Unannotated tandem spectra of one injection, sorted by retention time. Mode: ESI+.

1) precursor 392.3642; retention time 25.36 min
strong (>30%): 149.029 280.179 374.335 375.398 392.361
medium (5-30%): 113.131 150.112 167.055 261.148 262.205 279.174 295.217 332.278 333.339 335.266 356.319
weak (<5%): 168.060 195.049 247.309 249.195 308.350 329.215 336.375 347.265 348.142 357.310 364.391 384.087

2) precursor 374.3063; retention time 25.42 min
strong (>30%): 356.310 357.300
medium (5-30%): 109.117 119.093 121.042 135.053 147.144 149.080 161.078 163.199 173.198 175.104 187.227 201.127 203.213 215.218 221.182 229.267 233.184 235.232 255.245 261.198 273.217 275.346 287.195 311.247 315.316 339.362

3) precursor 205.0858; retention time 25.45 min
strong (>30%): 149.045
medium (5-30%): 135.169 147.130 164.098 177.158 187.166 188.137
weak (<5%): 111.132 121.109 131.028

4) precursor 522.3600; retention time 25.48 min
strong (>30%): 504.455
medium (5-30%): 184.062
weak (<5%): 462.449 503.676 505.534

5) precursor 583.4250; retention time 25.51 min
strong (>30%): 525.460 564.561 565.530
medium (5-30%): 215.065 507.417 520.495 523.513 524.515 526.473 527.323 537.486 546.536 547.560 548.508 566.499 573.874 574.807
weak (<5%): 184.177 397.689 442.413 443.384 460.452 469.768 493.562 498.532 519.602 538.427 551.513

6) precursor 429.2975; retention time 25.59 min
strong (>30%): 429.298
medium (5-30%): 98.984 132.007 173.033 370.304
weak (<5%): 90.977 95.085 99.881 132.991 144.102 149.046 156.006 208.952 239.953 268.268 310.281 311.295 312.298 341.019 359.029 369.301 371.220 373.192 411.359

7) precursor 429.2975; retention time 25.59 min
strong (>30%): 369.302 370.325 411.346
medium (5-30%): 117.144 173.014 267.334 271.238 318.961 341.109 371.293 373.290 387.406 397.385 412.288
weak (<5%): 219.248 249.282 268.290 303.290 311.341 327.325 384.405 393.301 394.240 399.362 401.337

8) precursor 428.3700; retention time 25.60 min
strong (>30%): 369.352
medium (5-30%): 311.342 318.933 410.363 411.405
weak (<5%): 173.018 270.263 285.296 312.371 341.073 365.322 368.346 370.301 371.373 372.396 382.422 383.249 392.357 393.415 396.382

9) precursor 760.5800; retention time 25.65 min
strong (>30%): 184.107
medium (5-30%): 184.987 742.691
weak (<5%): 186.099 199.135 281.160 282.128 283.198 307.295 431.190 496.439 503.194 504.385 505.276 575.605 606.776 619.592 622.566 673.554 701.625 724.678 728.573 743.684

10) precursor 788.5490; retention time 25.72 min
strong (>30%): 770.681 771.710
medium (5-30%): 184.100 603.701 648.581 688.647
weak (<5%): 185.095 313.336 340.208 357.413 364.285 420.381 425.353 547.497 548.382 647.649 716.560 727.734 729.653 734.578 745.726 752.666 756.709

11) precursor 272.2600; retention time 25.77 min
strong (>30%): 254.307 255.237
medium (5-30%): 212.272 227.165 237.255
weak (<5%): 99.018 124.096 128.161 135.141 140.108 143.190 149.113 154.168 188.199 192.162 196.098 197.155 198.256 203.251 208.260 213.139 215.257 217.177 225.211 230.244 242.154 244.236 256.055

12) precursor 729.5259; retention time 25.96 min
strong (>30%): 184.062 669.568 670.674 671.608 711.667
medium (5-30%): 185.052 421.921 588.627 599.576 611.757 617.628 630.779 631.722 635.539 641.439 642.536 648.617 653.587 668.867 673.569 693.589 694.592 697.635 701.373 710.679 712.667 719.929
weak (<5%): 324.385

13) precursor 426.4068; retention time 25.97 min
strong (>30%): 408.400 409.325
medium (5-30%): 172.079 283.163 314.183 363.336 366.429 367.411 368.402 370.301 381.367 390.408 391.459 418.009
weak (<5%): 265.273 269.171 282.308 295.271 297.257 328.389 352.397 365.359 369.403 380.408 384.386 396.420 398.464 410.200

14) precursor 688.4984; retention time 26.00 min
strong (>30%): 653.620 671.586
medium (5-30%): 184.095 397.338 415.336 483.508 670.579
weak (<5%): 227.078 345.343 431.315 432.199 433.301 503.469 547.640 575.729 590.593 607.585 612.716 616.978 617.715 625.815 628.614 629.647 630.616 652.790 672.608 679.528 680.205

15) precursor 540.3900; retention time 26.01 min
strong (>30%): 522.476
medium (5-30%): 184.028 523.407
weak (<5%): 185.045 186.018 477.496 480.465 482.457 495.542 496.580 520.586 521.679

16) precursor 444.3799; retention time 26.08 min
strong (>30%): 113.060 167.993 184.074 198.241 214.887 241.993 310.309 373.977 404.384 426.336

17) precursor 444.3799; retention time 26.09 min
strong (>30%): 399.352 426.417 427.401
medium (5-30%): 318.000 325.221 339.352 346.395 381.405 384.309 386.385 388.334 400.396 408.368 409.467
weak (<5%): 123.104 284.353 328.268 356.418 367.415 371.451 380.328 385.298 387.454 389.328 402.409 415.263 416.500 436.067

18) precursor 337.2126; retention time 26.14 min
strong (>30%): 319.382
medium (5-30%): 95.101 123.149 211.185 277.275 281.301 295.333 320.380
weak (<5%): 127.150 135.173 141.168 155.180 163.197 165.187 169.123 179.219 183.172 191.214 195.214 197.200 219.172 239.279 249.272 263.317 279.297 293.344

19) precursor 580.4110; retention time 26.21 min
strong (>30%): 496.485
medium (5-30%): 497.505 524.434 562.526
weak (<5%): 439.467 478.467 522.545 525.450 561.593 563.515 571.622

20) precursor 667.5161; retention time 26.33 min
strong (>30%): 496.353
medium (5-30%): 184.073 311.296 412.296 440.290 580.406
weak (<5%): 113.058 115.073 121.897 123.014 155.114 171.163 185.077 197.079 229.958 271.898 309.281 312.106 324.295 537.245 576.069 593.319 616.135

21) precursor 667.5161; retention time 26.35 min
strong (>30%): 580.529
medium (5-30%): 581.137 609.537 625.445 649.549 650.546 658.900
weak (<5%): 184.193 311.349 411.315 482.333 537.457 543.543 545.455 547.431 552.649 591.588 593.392 594.653 604.466 606.518 607.574 608.705 622.532 623.600 632.622 635.464 659.634

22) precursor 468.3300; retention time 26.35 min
strong (>30%): 294.316 295.319 296.323 314.333 450.325 468.335
medium (5-30%): 312.326 313.330 394.299
weak (<5%): 90.014 139.934 155.128 259.794 330.998 344.770 353.354 375.287 392.224 392.295 393.293 407.315 409.327 436.955 448.325

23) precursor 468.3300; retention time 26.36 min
strong (>30%): 449.445 450.361
medium (5-30%): 313.387 314.386 448.688 451.001
weak (<5%): 294.361 295.366 425.402

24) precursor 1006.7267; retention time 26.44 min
strong (>30%): 273.251 277.226 291.227 295.229 333.301 351.272 515.401 517.403 533.529 535.483 627.639 641.555 645.558 659.567 989.822
medium (5-30%): 259.257 365.267 369.350 489.450 505.436 529.520 531.547 549.530 573.500 623.553 935.912 953.899 988.723

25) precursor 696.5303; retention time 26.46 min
strong (>30%): 171.122 227.193
medium (5-30%): 678.636 679.573
weak (<5%): 171.915 227.955 271.214 303.227 309.328 359.327 507.591 555.504 572.651 594.568 598.658 636.525 637.515 638.596 640.566 653.489 661.679 677.868

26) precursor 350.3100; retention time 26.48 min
strong (>30%): 333.342
medium (5-30%): 332.328
weak (<5%): 95.023 109.146 121.115 123.139 135.082 137.094 149.142 151.095 163.094 177.227 181.161 189.233 191.203 195.190 205.241 221.254 231.241 235.184 237.287 248.254 249.207 251.220 263.247 290.260 305.346 315.247

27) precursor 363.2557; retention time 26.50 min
strong (>30%): 99.088 247.125
medium (5-30%): 149.038 265.146 345.369
weak (<5%): 111.032 123.129 137.099 159.126 165.189 195.223 207.204 209.236 219.221 223.269 233.246 237.225 241.191 251.165 261.285 279.315 293.264 303.209 305.305 307.351 335.373 346.245

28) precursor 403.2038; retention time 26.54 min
strong (>30%): 347.247
medium (5-30%): 348.231 385.404
weak (<5%): 253.222 291.167 343.412 345.406 386.317

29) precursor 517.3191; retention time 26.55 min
strong (>30%): 377.257 391.286 499.514
medium (5-30%): 170.187 187.237 251.150 341.407 350.380 382.852 397.411 443.418 457.361 458.415 459.416 471.513 473.442 481.501 486.941 498.586 500.530 508.670
weak (<5%): 155.187 323.249 385.413 404.435 428.363 461.439 485.490

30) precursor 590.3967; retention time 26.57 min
strong (>30%): 132.116 572.553 573.504
medium (5-30%): 392.420 449.464 529.207 530.321 531.391 532.434 546.521 581.972
weak (<5%): 133.028 184.064 291.306 390.081 418.467 485.286 503.274 514.376 527.436 542.692 547.497 554.487 555.510 558.481 562.545 571.525 574.490

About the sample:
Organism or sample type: Mus musculus; MERS coronavirus
Mass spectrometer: LTQ Orbitrap Velos
Time: day 7
Treatment: icMERS-CoV MA1 infection, 5x10^6 pfu
Material: lung
Strain: C57BL/6J-hDPP4
Method: lipidomics LC-MS/MS positive mode, LTQ Orbitrap Velos, HSS T3
Dose: 5x10^6 pfu
Study: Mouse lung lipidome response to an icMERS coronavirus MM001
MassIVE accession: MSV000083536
